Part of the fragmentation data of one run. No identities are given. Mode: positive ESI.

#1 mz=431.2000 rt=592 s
m/z (Th) | I %
---: | ---:
98.9842 | 68
119.0854 | 21
133.0646 | 100
134.0680 | 58
135.0720 | 10
149.0233 | 5
158.9639 | 29
193.0490 | 4
208.9529 | 19
210.9502 | 9
311.2943 | 15
342.0688 | 8
343.0154 | 4
360.0808 | 4
361.0262 | 11
386.0951 | 25
387.0960 | 16
413.0769 | 20

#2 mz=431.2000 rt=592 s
m/z (Th) | I %
---: | ---:
119.0259 | 14
133.0353 | 10
134.0120 | 5
135.0232 | 13
279.0811 | 24
280.0966 | 43
281.1040 | 49
297.0887 | 5
311.2485 | 4
318.9515 | 5
320.1092 | 3
320.8872 | 8
343.0080 | 3
385.1911 | 3
411.1531 | 3
412.2151 | 13
413.1861 | 100
414.2160 | 8

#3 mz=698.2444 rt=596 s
m/z (Th) | I %
---: | ---:
471.2468 | 2
652.3083 | 3
663.2347 | 100
680.4079 | 11
681.3131 | 33

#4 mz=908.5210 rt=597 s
m/z (Th) | I %
---: | ---:
201.1141 | 2
401.3178 | 5
419.3412 | 3
529.4607 | 9
547.4020 | 2
601.4009 | 16
619.4139 | 3
648.6379 | 5
691.4528 | 2
711.4086 | 3
729.4004 | 64
747.4132 | 22
801.4886 | 86
819.5836 | 45
873.5427 | 19
890.6658 | 10
891.5355 | 100

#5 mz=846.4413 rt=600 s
m/z (Th) | I %
---: | ---:
295.0922 | 8
397.2085 | 12
415.1465 | 100
432.2304 | 55
637.2745 | 6
643.4681 | 7
662.0744 | 8
678.1890 | 6
696.5309 | 6
737.7891 | 5
740.7731 | 5
745.5872 | 7
785.5443 | 8
811.3380 | 8
815.6425 | 6
824.9579 | 9
828.3812 | 16
829.4389 | 9

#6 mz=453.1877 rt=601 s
m/z (Th) | I %
---: | ---:
208.1569 | 4
209.1886 | 3
210.1714 | 48
211.0007 | 2
226.1830 | 17
227.2000 | 28
244.1909 | 23
303.1171 | 3
319.1094 | 5
397.2716 | 2
417.3701 | 10
418.3399 | 5
435.3850 | 100
436.3564 | 21

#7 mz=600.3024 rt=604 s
m/z (Th) | I %
---: | ---:
313.2247 | 55
314.2363 | 20
319.0883 | 5
353.1311 | 6
413.2287 | 5
466.1345 | 6
467.1262 | 20
468.1211 | 10
469.1303 | 52
486.1603 | 6
487.1345 | 100
509.2513 | 6
524.2490 | 7
554.2333 | 7
565.3010 | 21
582.2538 | 56
583.3134 | 51
591.4078 | 5

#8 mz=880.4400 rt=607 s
m/z (Th) | I %
---: | ---:
450.1912 | 45
664.4213 | 4
665.3318 | 100
695.6368 | 5
711.4173 | 4
734.0202 | 4
736.4574 | 4
765.0898 | 6
773.9711 | 4
788.8681 | 5
793.5702 | 4
809.4839 | 9
820.4892 | 4
828.3287 | 5
837.8927 | 3
845.4524 | 36
862.5117 | 20
863.5173 | 15

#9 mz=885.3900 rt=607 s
m/z (Th) | I %
---: | ---:
283.0518 | 9
453.1904 | 83
454.1803 | 100
455.1582 | 79
569.3728 | 2
587.3400 | 2
625.5655 | 18
749.5109 | 9
750.5132 | 2
794.4936 | 2
827.9862 | 2
841.4081 | 3
849.5117 | 3
850.5515 | 7
867.4199 | 13
868.3284 | 6

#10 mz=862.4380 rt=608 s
m/z (Th) | I %
---: | ---:
563.3803 | 11
651.5325 | 27
677.5064 | 46
695.3833 | 26
701.0106 | 19
757.3263 | 11
762.3108 | 12
791.5148 | 12
803.3503 | 10
806.3210 | 13
816.2291 | 13
818.6095 | 12
819.5174 | 24
826.5176 | 21
827.3884 | 78
830.4113 | 19
844.4542 | 69
845.3923 | 100

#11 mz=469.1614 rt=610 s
m/z (Th) | I %
---: | ---:
133.0328 | 2
275.0555 | 2
301.1129 | 2
319.1203 | 100
321.1259 | 10
408.4722 | 3
409.2468 | 3
423.2751 | 2
450.2990 | 3
451.2584 | 16
452.3159 | 5
460.7564 | 12

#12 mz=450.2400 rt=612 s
m/z (Th) | I %
---: | ---:
298.1648 | 3
299.0855 | 6
361.2399 | 2
383.2280 | 13
393.1479 | 2
394.1279 | 10
415.2365 | 6
431.3198 | 5
432.4079 | 26
433.2138 | 100
441.3492 | 4

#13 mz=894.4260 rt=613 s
m/z (Th) | I %
---: | ---:
447.2345 | 27
448.2815 | 30
463.2806 | 16
464.2713 | 17
611.3147 | 12
709.5502 | 26
712.4056 | 11
760.4097 | 18
803.4692 | 12
834.5787 | 13
841.5632 | 28
848.5428 | 23
851.6043 | 16
858.8909 | 30
859.5587 | 60
868.2966 | 12
876.4495 | 88
877.5234 | 100

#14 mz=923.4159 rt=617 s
m/z (Th) | I %
---: | ---:
453.1999 | 13
601.2253 | 11
614.4081 | 11
626.3749 | 25
663.6277 | 27
700.2770 | 10
706.3080 | 11
772.4158 | 12
773.4443 | 22
824.4510 | 15
859.5901 | 22
863.5416 | 12
870.0594 | 20
878.4694 | 14
888.4915 | 21
896.5402 | 19
905.4671 | 100
906.5567 | 63

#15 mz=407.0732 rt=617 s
m/z (Th) | I %
---: | ---:
273.1514 | 5
285.0954 | 6
291.1810 | 9
293.2074 | 24
300.9261 | 5
313.0767 | 8
315.1947 | 5
333.1860 | 23
337.2082 | 100
351.1631 | 8
361.1668 | 28
365.2505 | 5
371.2181 | 9
375.1745 | 6
379.2980 | 5
388.2455 | 9
389.2167 | 47
390.2721 | 15

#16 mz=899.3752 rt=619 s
m/z (Th) | I %
---: | ---:
341.2093 | 12
429.1122 | 9
453.3105 | 12
486.4642 | 13
665.3138 | 13
734.4620 | 13
765.2974 | 14
793.2650 | 10
813.3316 | 86
823.4873 | 17
839.4263 | 19
846.6179 | 19
853.4886 | 18
855.3474 | 33
864.6296 | 13
881.4955 | 100
882.6096 | 91
883.4779 | 10

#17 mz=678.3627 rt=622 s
m/z (Th) | I %
---: | ---:
184.0391 | 7
493.2667 | 32
618.5405 | 2
643.4410 | 10
659.8098 | 3
660.5132 | 14
661.5219 | 100

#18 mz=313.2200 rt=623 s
m/z (Th) | I %
---: | ---:
149.0308 | 29
165.0428 | 4
166.0107 | 4
167.0518 | 8
183.0524 | 22
184.0766 | 22
225.2040 | 8
239.0745 | 38
240.1246 | 100
243.0827 | 4
257.1431 | 9
267.2046 | 12
268.1884 | 10
277.1795 | 7
278.1679 | 11
285.1881 | 4
295.1991 | 69
296.1712 | 41

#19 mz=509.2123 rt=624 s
m/z (Th) | I %
---: | ---:
344.3407 | 9
345.2841 | 6
374.3430 | 6
375.2120 | 12
396.2495 | 4
419.3261 | 4
420.3595 | 7
449.3071 | 6
453.2665 | 6
463.3435 | 7
473.3231 | 9
474.2859 | 11
479.3365 | 4
481.2628 | 4
490.3754 | 15
491.3086 | 81
492.2217 | 100
500.4601 | 9

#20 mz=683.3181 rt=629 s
m/z (Th) | I %
---: | ---:
417.3233 | 8
498.5085 | 11
503.3265 | 6
547.2974 | 6
549.3173 | 9
569.2649 | 17
585.5691 | 6
613.0457 | 9
623.4709 | 10
627.3196 | 9
637.2696 | 13
639.2930 | 12
648.4324 | 38
653.3977 | 14
655.3479 | 8
665.3455 | 100
666.3127 | 92
675.1622 | 16

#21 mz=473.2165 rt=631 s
m/z (Th) | I %
---: | ---:
119.0181 | 89
201.1641 | 6
255.1305 | 5
273.1330 | 7
337.1007 | 7
379.0911 | 7
385.1012 | 8
386.0951 | 17
387.0803 | 45
401.1736 | 15
405.1034 | 8
413.1982 | 6
417.1809 | 8
427.1665 | 29
429.2124 | 6
437.2623 | 10
455.2202 | 100
456.2024 | 21

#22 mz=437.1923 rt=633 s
m/z (Th) | I %
---: | ---:
209.2175 | 12
210.1662 | 44
227.2430 | 15
228.1225 | 32
303.2141 | 10
325.2300 | 6
337.1451 | 6
349.3488 | 6
363.2408 | 8
367.3593 | 10
391.2386 | 11
395.8993 | 7
401.2795 | 7
402.3689 | 16
418.3412 | 15
419.3992 | 100
420.4066 | 48
428.7337 | 11

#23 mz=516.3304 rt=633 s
m/z (Th) | I %
---: | ---:
138.0225 | 13
293.1887 | 4
373.2502 | 4
375.2121 | 13
382.2184 | 5
415.1871 | 19
416.2738 | 5
429.2174 | 5
430.2168 | 6
455.3751 | 4
460.3129 | 9
470.3000 | 6
481.2902 | 21
497.6883 | 4
498.3429 | 31
499.2952 | 100
500.2915 | 4
507.2558 | 4

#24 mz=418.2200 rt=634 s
m/z (Th) | I %
---: | ---:
119.0536 | 98
120.0470 | 100
121.0549 | 28
122.0702 | 5
126.9736 | 7
128.0174 | 4
129.0047 | 4
133.0248 | 5
134.0174 | 5
250.0774 | 5
251.0606 | 6
279.1657 | 6
280.1254 | 6
296.0768 | 7
297.0995 | 20
298.1094 | 22
400.2211 | 5
401.2090 | 56

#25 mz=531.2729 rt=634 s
m/z (Th) | I %
---: | ---:
119.0387 | 34
132.9921 | 31
151.0221 | 4
157.0218 | 4
199.0754 | 5
217.0837 | 6
235.1366 | 68
237.1333 | 10
243.0771 | 33
247.0713 | 6
261.0829 | 12
277.0728 | 5
279.0796 | 16
295.0888 | 4
307.1030 | 70
397.2032 | 54
411.1848 | 100
513.2553 | 6

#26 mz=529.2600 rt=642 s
m/z (Th) | I %
---: | ---:
201.0604 | 21
311.1211 | 5
329.1244 | 27
383.2110 | 5
401.1928 | 100
419.2089 | 4
511.2432 | 36
512.1471 | 4
520.8319 | 3

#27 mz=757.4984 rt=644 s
m/z (Th) | I %
---: | ---:
281.1035 | 7
343.1099 | 100
437.2026 | 100
539.0023 | 8
603.7103 | 12
623.2445 | 13
639.3026 | 7
663.2767 | 6
668.9564 | 7
678.5745 | 6
696.8600 | 10
697.7162 | 6
711.5121 | 7
721.5538 | 7
722.4143 | 32
727.3624 | 7
739.3870 | 59
740.4058 | 39

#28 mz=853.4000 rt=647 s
m/z (Th) | I %
---: | ---:
437.1989 | 66
438.1973 | 100
439.2027 | 69
554.3135 | 3
654.6628 | 4
793.5267 | 2
818.5162 | 4
834.5242 | 2
835.6225 | 6
836.5233 | 6

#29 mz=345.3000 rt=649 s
m/z (Th) | I %
---: | ---:
226.1637 | 4
240.2035 | 33
241.2008 | 53
242.2044 | 100
243.1643 | 2
271.1086 | 23
282.1472 | 4
299.1282 | 2
327.1623 | 10
328.1354 | 3

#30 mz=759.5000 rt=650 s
m/z (Th) | I %
---: | ---:
184.0173 | 28
185.0419 | 6
344.1213 | 5
345.1865 | 15
605.5898 | 100
623.3193 | 76
625.3183 | 5
653.3478 | 4
668.3923 | 8
686.4370 | 8
699.5487 | 6
713.3685 | 6
715.3323 | 8
723.5128 | 10
724.4034 | 23
741.3746 | 33
742.6221 | 63
743.2897 | 73

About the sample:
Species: Homo sapiens
Acquired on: LTQ Orbitrap Velos
Preparation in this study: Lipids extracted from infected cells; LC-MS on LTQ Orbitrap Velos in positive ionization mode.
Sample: dose: MOI 5; strain: 2B4; treatment: icSARS-CoV infection; method: lipidomics, positive ionization, LTQ Orbitrap Velos; time: 72 h post-infection; material: cells
Title: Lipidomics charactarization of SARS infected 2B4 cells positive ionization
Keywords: proteomics
